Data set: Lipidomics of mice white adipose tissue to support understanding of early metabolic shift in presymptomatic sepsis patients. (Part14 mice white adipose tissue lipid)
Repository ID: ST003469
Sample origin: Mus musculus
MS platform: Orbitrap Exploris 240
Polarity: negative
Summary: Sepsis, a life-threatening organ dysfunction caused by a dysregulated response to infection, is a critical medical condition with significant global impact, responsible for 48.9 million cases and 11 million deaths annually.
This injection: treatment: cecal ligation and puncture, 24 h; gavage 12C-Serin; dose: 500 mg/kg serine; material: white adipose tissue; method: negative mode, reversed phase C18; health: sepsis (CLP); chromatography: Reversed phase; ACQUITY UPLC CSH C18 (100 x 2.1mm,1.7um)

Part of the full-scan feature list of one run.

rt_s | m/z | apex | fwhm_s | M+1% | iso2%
372 | 321.904 | 1.4e5 | 35 | - | -
372 | 227.492 | 1.4e5 | 5 | - | -
372 | 995.110 | 1.2e5 | 6 | - | -
372 | 297.047 | 6.7e5 | 5 | 31 | -
372 | 1018.086 | 5.5e5 | 8 | 75 | 50
372 | 991.106 | 2.6e5 | 5 | - | -
372 | 989.209 | 2.6e5 | 5 | 51 | -
372 | 931.133 | 2.4e5 | 6 | 90 | 89
372 | 985.088 | 2.2e5 | 6 | - | -
372 | 939.160 | 2.2e5 | 3 | 78 | 70
372 | 1044.118 | 2.1e5 | 7 | 95 | 59
372 | 736.491 | 2.1e5 | 4 | - | -
372 | 1034.090 | 2.0e5 | 10 | 99 | -
372 | 922.179 | 1.6e5 | 8 | 92 | -
372 | 961.134 | 1.5e5 | 5 | - | -
372 | 938.212 | 1.5e5 | 5 | - | -
372 | 248.900 | 1.4e5 | 10 | - | -
372 | 576.863 | 1.2e5 | 13 | - | -
373 | 992.049 | 6.0e5 | 10 | 83 | -
373 | 893.154 | 5.2e5 | 5 | 48 | 52
373 | 980.135 | 4.6e5 | 8 | - | -
373 | 954.077 | 3.3e5 | 10 | - | -
373 | 1026.113 | 2.7e5 | 7 | - | -
373 | 919.183 | 2.3e5 | 6 | 81 | 97
373 | 999.160 | 1.7e5 | 8 | - | -
374 | 1017.088 | 4.1e5 | 8 | - | -
374 | 1015.165 | 2.0e5 | 8 | 88 | 64
374 | 993.186 | 1.5e5 | 8 | - | -
374 | 964.193 | 1.3e5 | 5 | - | -
374 | 1021.082 | 1.2e5 | 4 | - | -
374 | 1060.132 | 1.1e5 | 4 | - | -
374 | 955.077 | 3.3e5 | 9 | - | -
374 | 998.043 | 2.3e5 | 11 | 58 | -
374 | 586.821 | 1.2e5 | 4 | - | -
374 | 231.932 | 9.0e4 | 4 | - | -
375 | 1012.109 | 1.4e5 | 5 | - | -
375 | 1011.114 | 9.9e4 | 5 | - | -
376 | 996.046 | 6.2e5 | 11 | - | -
376 | 1004.085 | 1.2e5 | 10 | - | -
376 | 1001.089 | 9.7e4 | 6 | - | -
377 | 352.853 | 1.2e5 | 16 | - | -
378 | 778.044 | 1.5e5 | 5 | - | -
378 | 789.074 | 9.4e4 | 5 | - | -
378 | 769.148 | 1.1e5 | 5 | 64 | -
379 | 788.073 | 1.1e5 | 4 | - | -
379 | 790.071 | 9.8e4 | 6 | - | -
379 | 780.042 | 1.7e5 | 5 | 50 | 51
379 | 779.047 | 1.3e5 | 5 | - | -
379 | 742.155 | 1.1e5 | 7 | - | -
380 | 521.082 | 3.6e5 | 6 | 48 | 33
380 | 806.041 | 2.9e5 | 6 | 73 | -
380 | 846.011 | 2.7e5 | 5 | 49 | 56
380 | 886.052 | 1.8e5 | 5 | 59 | 81
380 | 755.175 | 1.7e5 | 6 | 78 | 73
380 | 841.071 | 1.5e5 | 5 | 71 | 53
381 | 611.133 | 3.3e5 | 5 | 41 | 42
381 | 832.118 | 1.8e5 | 5 | 69 | 75
381 | 772.148 | 1.6e5 | 5 | - | -
381 | 844.013 | 1.3e5 | 6 | 61 | -
381 | 773.068 | 1.0e5 | 5 | 75 | 109
381 | 813.193 | 1.0e5 | 7 | 83 | -
381 | 831.043 | 3.1e5 | 6 | 66 | 92
381 | 816.070 | 3.1e5 | 5 | 63 | -
381 | 771.147 | 1.7e5 | 8 | - | -
381 | 868.048 | 1.2e5 | 7 | 87 | 104
381 | 854.049 | 1.0e5 | 4 | - | -
381 | 855.052 | 1.0e5 | 7 | 66 | 81
381 | 867.130 | 9.0e4 | 6 | - | -
382 | 934.126 | 2.1e5 | 7 | 85 | 47
382 | 773.143 | 1.4e5 | 5 | 55 | -
382 | 843.149 | 9.9e4 | 5 | - | -
383 | 893.156 | 1.6e5 | 8 | - | -
383 | 817.157 | 3.6e5 | 6 | 64 | 58
383 | 944.020 | 3.1e5 | 6 | 59 | 54
383 | 942.022 | 2.6e5 | 5 | 58 | -
383 | 933.125 | 2.1e5 | 7 | - | -
383 | 1030.047 | 1.4e5 | 7 | 66 | -
383 | 895.154 | 1.2e5 | 5 | 52 | -
383 | 753.541 | 1.2e5 | 7 | - | -
384 | 952.051 | 5.0e5 | 7 | 84 | 97
384 | 727.108 | 1.9e5 | 7 | 68 | -
384 | 1028.049 | 1.0e5 | 7 | 94 | -
384 | 204.974 | 9.7e4 | 16 | - | -
385 | 219.892 | 1.5e5 | 17 | - | -
386 | 492.109 | 9.9e4 | 16 | - | -
387 | 303.939 | 1.7e5 | 16 | - | -
388 | 712.492 | 3.0e5 | 7 | 43 | 14
389 | 263.889 | 1.4e5 | 17 | - | -
389 | 221.889 | 1.3e5 | 16 | - | -
389 | 778.044 | 9.2e4 | 6 | - | -
390 | 780.042 | 1.2e5 | 7 | 47 | -
391 | 305.936 | 1.1e5 | 17 | - | -
391 | 308.908 | 9.7e4 | 16 | - | -
392 | 512.166 | 1.1e5 | 17 | - | -
393 | 864.163 | 1.5e5 | 3 | - | -
393 | 494.106 | 9.6e4 | 11 | - | -
394 | 846.010 | 1.8e5 | 8 | - | -
395 | 203.074 | 3.3e5 | 8 | - | -
395 | 201.071 | 2.8e5 | 5 | - | -
395 | 661.109 | 2.4e5 | 7 | 63 | -
395 | 1421.264 | 2.4e5 | 5 | 121 | -
395 | 742.155 | 2.2e5 | 7 | - | -
395 | 854.050 | 2.1e5 | 7 | - | -
395 | 867.129 | 1.8e5 | 5 | - | -
395 | 848.008 | 1.8e5 | 6 | - | -
395 | 863.163 | 1.7e5 | 5 | - | -
395 | 227.493 | 1.6e5 | 9 | - | -
395 | 856.055 | 1.6e5 | 3 | - | -
395 | 844.014 | 1.5e5 | 5 | - | -
395 | 800.101 | 1.3e5 | 5 | - | -
395 | 790.070 | 1.2e5 | 5 | - | -
395 | 729.177 | 7.2e5 | 9 | - | -
395 | 841.071 | 7.0e5 | 7 | 77 | 65
395 | 806.041 | 7.0e5 | 7 | 64 | -
395 | 886.053 | 4.6e5 | 5 | 53 | 78
395 | 771.146 | 4.4e5 | 7 | 67 | 72
395 | 868.047 | 4.0e5 | 7 | - | -
395 | 833.121 | 3.8e5 | 5 | - | -
395 | 754.177 | 2.3e5 | 7 | - | -
395 | 837.052 | 1.9e5 | 5 | - | -
395 | 845.084 | 1.9e5 | 7 | 71 | 78
395 | 762.507 | 1.3e5 | 8 | - | -
396 | 730.178 | 5.8e5 | 8 | - | -
396 | 843.147 | 5.1e5 | 7 | 81 | 44
396 | 731.177 | 4.9e5 | 8 | 39 | -
396 | 870.045 | 4.8e5 | 5 | 53 | 38
396 | 834.117 | 4.5e5 | 7 | 78 | 39
396 | 896.082 | 3.9e5 | 6 | 68 | 68
396 | 878.076 | 3.8e5 | 8 | 86 | 68
396 | 227.496 | 1.3e5 | 7 | - | -
396 | 890.052 | 1.2e5 | 5 | - | -
397 | 842.148 | 5.3e5 | 7 | - | -
397 | 826.099 | 5.3e5 | 7 | 71 | -
397 | 725.144 | 1.8e5 | 7 | - | -
397 | 857.059 | 1.6e5 | 6 | - | -
397 | 641.126 | 6.8e5 | 7 | 42 | -
397 | 521.082 | 4.0e5 | 7 | 45 | -
397 | 750.165 | 3.2e5 | 7 | - | -
397 | 833.087 | 2.3e5 | 5 | - | -
397 | 638.834 | 1.5e5 | 10 | - | -
398 | 869.049 | 2.8e5 | 8 | - | -
398 | 739.540 | 1.3e5 | 5 | - | -
398 | 599.117 | 3.0e5 | 7 | - | -
398 | 808.534 | 1.8e5 | 6 | - | -
399 | 894.155 | 4.0e5 | 11 | 81 | 63
399 | 553.232 | 3.7e5 | 5 | - | -
399 | 489.829 | 1.3e5 | 15 | - | -
400 | 893.155 | 4.2e5 | 10 | - | -
400 | 555.230 | 2.9e5 | 6 | - | -
400 | 456.862 | 9.4e4 | 5 | - | -
400 | 803.102 | 1.3e5 | 9 | - | -
400 | 966.103 | 1.1e5 | 18 | - | -
400 | 949.177 | 9.9e4 | 4 | - | -
401 | 805.104 | 9.9e4 | 5 | - | -
402 | 569.195 | 1.6e5 | 7 | 35 | 68
403 | 550.183 | 4.6e5 | 9 | 36 | 14
403 | 556.217 | 4.2e5 | 8 | 39 | 69
403 | 590.197 | 1.7e5 | 5 | 36 | 86
403 | 491.359 | 1.4e5 | 10 | 30 | -
403 | 544.194 | 1.0e5 | 8 | - | -
404 | 591.329 | 1.5e5 | 7 | 32 | -
404 | 600.225 | 1.1e5 | 9 | - | -
406 | 939.161 | 2.1e5 | 5 | 73 | 81
407 | 817.157 | 1.5e5 | 7 | 77 | 65
408 | 877.523 | 1.3e5 | 7 | 45 | -
409 | 815.553 | 2.0e5 | 9 | 43 | 17
409 | 952.051 | 1.6e5 | 7 | 95 | 106
410 | 962.078 | 1.1e5 | 7 | 89 | 74
410 | 933.126 | 9.0e4 | 8 | 91 | 77
410 | 305.936 | 1.2e5 | 76 | - | -
412 | 738.507 | 3.9e5 | 8 | 49 | 12
412 | 1007.148 | 1.7e5 | 19 | 81 | 86
414 | 1020.018 | 1.1e5 | 12 | - | -
414 | 1018.021 | 1.0e5 | 12 | 80 | -
415 | 1028.049 | 2.2e5 | 12 | 89 | 106
416 | 750.529 | 9.9e4 | 8 | 47 | -
418 | 303.939 | 2.1e5 | 77 | 11 | -
420 | 746.293 | 1.5e5 | 7 | 47 | 88
424 | 850.623 | 1.1e5 | 9 | 47 | 18
424 | 876.575 | 9.1e4 | 12 | - | -
425 | 670.262 | 1.6e5 | 7 | 36 | 100
426 | 734.293 | 1.2e5 | 6 | 43 | 98
427 | 255.822 | 1.8e5 | 84 | - | -
427 | 299.866 | 1.0e5 | 77 | - | -
428 | 834.528 | 6.3e5 | 9 | 47 | 17
428 | 207.837 | 5.8e5 | 78 | - | -
429 | 205.840 | 5.7e5 | 79 | - | -
432 | 920.174 | 1.4e5 | 6 | 59 | 60
432 | 948.069 | 9.8e4 | 6 | 69 | -
433 | 886.060 | 7.5e5 | 7 | 73 | -
433 | 859.198 | 1.5e5 | 5 | 52 | 55
433 | 919.094 | 1.3e5 | 6 | 72 | 96
434 | 916.146 | 2.5e5 | 7 | 77 | 61
434 | 894.095 | 1.5e5 | 7 | 61 | -
434 | 776.544 | 7.1e5 | 9 | 43 | 15
436 | 209.834 | 2.3e5 | 64 | - | -
440 | 885.549 | 7.5e5 | 8 | 55 | 17
442 | 215.868 | 6.0e5 | 84 | - | -
442 | 239.949 | 4.0e5 | 42 | 6 | 32
442 | 225.897 | 3.8e5 | 48 | - | -
442 | 217.866 | 3.7e5 | 83 | - | -
442 | 229.920 | 3.2e5 | 83 | - | -
442 | 231.917 | 2.5e5 | 84 | - | -
442 | 782.338 | 2.2e5 | 7 | 41 | 72
442 | 352.853 | 2.1e5 | 3 | - | -
442 | 212.911 | 1.4e5 | 3 | - | -
442 | 225.799 | 1.0e5 | 3 | - | -
442 | 420.841 | 9.8e4 | 14 | - | -
442 | 283.856 | 9.0e4 | 46 | - | -
444 | 772.309 | 5.1e5 | 7 | 48 | 100
444 | 494.106 | 1.3e5 | 22 | 30 | -
444 | 956.517 | 1.1e5 | 9 | 47 | 21
444 | 769.468 | 1.1e5 | 6 | 48 | -
444 | 894.547 | 1.7e5 | 9 | 61 | 21
444 | 830.495 | 1.2e5 | 7 | 53 | -
444 | 701.481 | 1.1e5 | 6 | 39 | -
448 | 492.109 | 1.4e5 | 83 | - | -
450 | 696.278 | 5.9e5 | 7 | 43 | 99
450 | 223.840 | 1.1e5 | 83 | - | -
450 | 700.273 | 2.2e5 | 7 | 39 | -
451 | 706.307 | 2.6e5 | 7 | 33 | 57
451 | 625.449 | 1.1e5 | 6 | - | -
452 | 917.026 | 9.1e4 | 7 | - | -
453 | 203.087 | 2.9e5 | 15 | - | -
453 | 912.030 | 2.8e5 | 7 | 70 | 108
453 | 962.048 | 2.6e5 | 5 | 60 | -
453 | 749.581 | 1.8e5 | 9 | 56 | -
453 | 1000.093 | 1.0e5 | 5 | 55 | -
454 | 968.082 | 4.9e5 | 7 | 91 | 89
454 | 930.114 | 2.0e5 | 7 | - | -
454 | 920.081 | 1.8e5 | 7 | - | -
454 | 921.081 | 1.7e5 | 7 | - | -
454 | 938.104 | 1.6e5 | 6 | - | -
454 | 903.999 | 1.4e5 | 5 | 59 | 53
454 | 945.082 | 1.2e5 | 5 | 87 | 92
454 | 203.074 | 1.1e5 | 7 | - | -
454 | 966.093 | 1.1e5 | 9 | 73 | -
454 | 854.582 | 9.8e4 | 10 | - | -
455 | 833.189 | 4.0e5 | 9 | 78 | 63
455 | 819.157 | 1.7e5 | 9 | 48 | -
455 | 859.186 | 1.5e5 | 7 | 66 | 57
455 | 892.170 | 1.4e5 | 9 | - | -
455 | 893.169 | 1.4e5 | 8 | - | -
455 | 815.178 | 1.4e5 | 9 | - | -
455 | 946.156 | 1.1e5 | 7 | - | -
455 | 788.523 | 5.8e5 | 9 | 52 | 20
455 | 958.053 | 5.5e5 | 6 | 79 | 110
455 | 942.022 | 1.7e5 | 6 | 81 | -
455 | 894.168 | 1.3e5 | 8 | - | -
456 | 952.049 | 4.0e5 | 7 | 85 | 108
456 | 944.020 | 2.7e5 | 6 | 70 | 46
456 | 818.158 | 2.0e5 | 9 | - | -
456 | 727.108 | 1.6e5 | 9 | - | -
456 | 931.108 | 1.6e5 | 7 | - | -
456 | 963.080 | 1.3e5 | 9 | - | -
456 | 218.817 | 9.5e4 | 36 | - | -
456 | 747.517 | 9.2e4 | 10 | - | -
457 | 852.575 | 5.0e5 | 12 | 50 | -
457 | 789.144 | 3.1e5 | 8 | 49 | 44
457 | 817.155 | 2.3e5 | 8 | - | -
457 | 748.135 | 2.0e5 | 9 | 43 | -
457 | 580.494 | 1.8e5 | 7 | 48 | -
457 | 201.802 | 9.7e4 | 74 | - | -
457 | 728.108 | 1.5e5 | 7 | - | -
457 | 964.080 | 1.4e5 | 8 | 45 | -
458 | 772.309 | 1.4e5 | 8 | - | -
459 | 962.078 | 1.4e5 | 4 | - | -
459 | 774.306 | 1.3e5 | 8 | 65 | -
459 | 810.528 | 4.8e5 | 10 | - | -
461 | 803.196 | 3.6e5 | 8 | 72 | 61
461 | 229.874 | 2.4e5 | 89 | - | -
461 | 811.532 | 2.4e5 | 10 | 31 | -
461 | 939.537 | 1.7e5 | 7 | - | -
461 | 252.997 | 1.0e5 | 49 | - | -
461 | 494.245 | 9.9e4 | 25 | - | -
461 | 942.067 | 9.2e4 | 7 | - | -
462 | 882.055 | 5.8e5 | 9 | 89 | -
462 | 210.950 | 5.3e5 | 87 | - | -
462 | 793.168 | 5.1e5 | 7 | 69 | 94
462 | 932.517 | 5.0e5 | 9 | - | -
462 | 256.955 | 4.9e5 | 87 | - | -
462 | 820.187 | 4.2e5 | 6 | 60 | 50
462 | 593.122 | 2.0e5 | 10 | 52 | -
462 | 313.968 | 1.8e5 | 28 | - | -
462 | 860.518 | 1.6e5 | 9 | 45 | -
462 | 993.486 | 1.2e5 | 9 | 58 | -
462 | 1061.473 | 1.2e5 | 9 | - | -
462 | 886.521 | 1.2e5 | 7 | 78 | -
462 | 607.328 | 1.1e5 | 33 | 49 | -
462 | 944.066 | 9.4e4 | 8 | - | -
463 | 502.138 | 2.5e5 | 86 | - | -
463 | 713.146 | 2.2e5 | 6 | 67 | 51
463 | 512.166 | 2.0e5 | 17 | 32 | -
463 | 829.193 | 1.9e5 | 5 | 53 | 54
463 | 890.089 | 1.5e5 | 9 | 73 | -
463 | 1062.477 | 1.4e5 | 10 | 62 | -
463 | 819.550 | 1.4e5 | 10 | 70 | -
463 | 626.252 | 1.1e5 | 25 | 39 | 45
463 | 916.165 | 1.0e5 | 7 | 92 | 78
463 | 1007.535 | 9.8e4 | 9 | 91 | -
463 | 227.894 | 9.2e4 | 26 | - | -
463 | 1006.522 | 9.1e4 | 8 | - | -
463 | 221.025 | 4.6e5 | 25 | 9 | -
463 | 792.531 | 3.1e5 | 10 | 57 | 44
463 | 1000.505 | 2.9e5 | 9 | 54 | 20
463 | 938.534 | 2.4e5 | 10 | - | -
463 | 952.097 | 2.1e5 | 5 | 52 | 51
463 | 900.120 | 1.9e5 | 7 | 75 | -
463 | 854.522 | 1.6e5 | 9 | 51 | -
463 | 922.492 | 9.2e4 | 9 | 66 | -
464 | 341.049 | 2.9e5 | 78 | - | -
464 | 933.521 | 2.8e5 | 8 | 30 | -
464 | 271.921 | 1.5e5 | 26 | - | -
464 | 346.018 | 1.5e5 | 19 | 16 | -
464 | 504.135 | 1.5e5 | 26 | 30 | -
464 | 1068.492 | 1.4e5 | 9 | - | -
464 | 204.974 | 1.4e5 | 75 | - | -
464 | 916.539 | 9.0e4 | 9 | - | -
465 | 493.242 | 3.4e5 | 27 | - | -
465 | 299.002 | 3.0e5 | 31 | - | -
465 | 207.976 | 1.5e5 | 47 | - | -
465 | 263.889 | 2.0e5 | 85 | - | -
465 | 1130.463 | 1.0e5 | 10 | - | -
466 | 219.892 | 1.8e5 | 27 | - | -
467 | 261.892 | 3.0e5 | 79 | - | -
467 | 221.889 | 1.5e5 | 77 | - | -
467 | 273.827 | 9.0e4 | 53 | - | -
467 | 688.492 | 1.3e5 | 9 | 44 | -
469 | 221.842 | 5.0e5 | 87 | - | -
471 | 732.322 | 1.4e5 | 13 | - | -
471 | 734.320 | 1.1e5 | 8 | 39 | -
471 | 722.294 | 3.9e5 | 13 | 43 | 91
471 | 842.034 | 8.9e4 | 7 | 68 | -
472 | 843.167 | 3.7e5 | 8 | 78 | 56
472 | 726.289 | 1.3e5 | 13 | 37 | -
472 | 844.032 | 1.3e5 | 7 | 69 | 57
473 | 854.060 | 4.9e5 | 7 | 59 | 50
473 | 862.092 | 3.6e5 | 7 | 64 | 81
473 | 616.224 | 1.2e5 | 75 | - | -
473 | 852.063 | 4.3e5 | 8 | 75 | -
475 | 743.139 | 4.1e5 | 7 | 62 | 49
475 | 869.164 | 2.1e5 | 8 | 85 | 90
475 | 922.076 | 1.5e5 | 7 | 81 | 92
475 | 893.155 | 1.1e5 | 7 | 81 | 69
475 | 833.188 | 1.1e5 | 7 | 85 | 84
475 | 879.192 | 8.9e4 | 7 | 72 | 70
476 | 600.244 | 6.0e5 | 8 | 34 | 64
476 | 590.215 | 5.2e5 | 8 | 39 | 97
476 | 610.273 | 2.3e5 | 7 | 37 | 38
476 | 949.181 | 1.9e5 | 9 | 57 | -
476 | 594.209 | 1.5e5 | 8 | 38 | -
476 | 932.104 | 1.5e5 | 8 | 76 | 71
476 | 1007.148 | 1.1e5 | 7 | 62 | 71
477 | 896.563 | 2.1e5 | 13 | 47 | -
477 | 806.495 | 9.4e4 | 10 | 59 | -
477 | 786.528 | 2.6e5 | 12 | 48 | -
477 | 958.532 | 1.2e5 | 13 | 56 | -
478 | 257.819 | 1.8e5 | 106 | - | -
478 | 297.869 | 1.1e5 | 76 | - | -
481 | 628.995 | 9.0e4 | 3 | - | -
483 | 294.885 | 1.3e5 | 14 | - | -
484 | 1110.108 | 2.4e5 | 11 | - | -
484 | 1077.105 | 1.5e5 | 12 | - | -
484 | 1063.227 | 1.4e5 | 9 | - | -
484 | 993.201 | 1.2e5 | 10 | - | -
484 | 638.833 | 9.8e4 | 18 | - | -
484 | 973.220 | 1.7e5 | 9 | 57 | -
484 | 491.358 | 1.1e5 | 5 | - | -
484 | 586.820 | 9.3e4 | 13 | - | -
484 | 987.213 | 9.3e4 | 6 | - | -
485 | 1068.067 | 7.2e5 | 12 | - | -
485 | 1046.117 | 7.0e5 | 12 | - | -
485 | 1054.159 | 5.3e5 | 10 | 44 | -
485 | 1029.098 | 2.4e5 | 11 | - | -
485 | 1100.133 | 2.4e5 | 10 | - | -
485 | 1094.100 | 2.2e5 | 10 | - | -
485 | 1063.126 | 2.1e5 | 10 | 78 | 79
485 | 997.123 | 2.0e5 | 8 | - | -
485 | 203.082 | 1.8e5 | 14 | - | -
485 | 1134.151 | 1.4e5 | 14 | - | -
485 | 1071.179 | 1.4e5 | 8 | 101 | -
485 | 1120.136 | 1.3e5 | 8 | - | -
485 | 1039.201 | 1.1e5 | 8 | - | -
486 | 977.230 | 6.7e5 | 7 | 92 | 68
486 | 297.047 | 6.6e5 | 7 | 19 | -
486 | 1070.064 | 6.0e5 | 12 | 65 | 43
486 | 1090.104 | 5.0e5 | 10 | - | -
486 | 1039.130 | 3.6e5 | 10 | - | -
486 | 1027.196 | 3.5e5 | 8 | 33 | -
486 | 1056.093 | 2.7e5 | 10 | 81 | -
486 | 225.025 | 2.6e5 | 8 | - | -
486 | 201.071 | 1.8e5 | 9 | - | -
486 | 729.177 | 1.7e5 | 8 | - | -
486 | 1064.220 | 1.6e5 | 9 | - | -
486 | 1007.153 | 1.4e5 | 8 | - | -
486 | 227.493 | 1.3e5 | 13 | - | -
486 | 1091.180 | 1.1e5 | 13 | - | -
486 | 715.511 | 1.1e5 | 6 | - | -
486 | 1132.151 | 9.9e4 | 12 | 89 | -
486 | 1108.108 | 2.0e5 | 14 | 103 | -
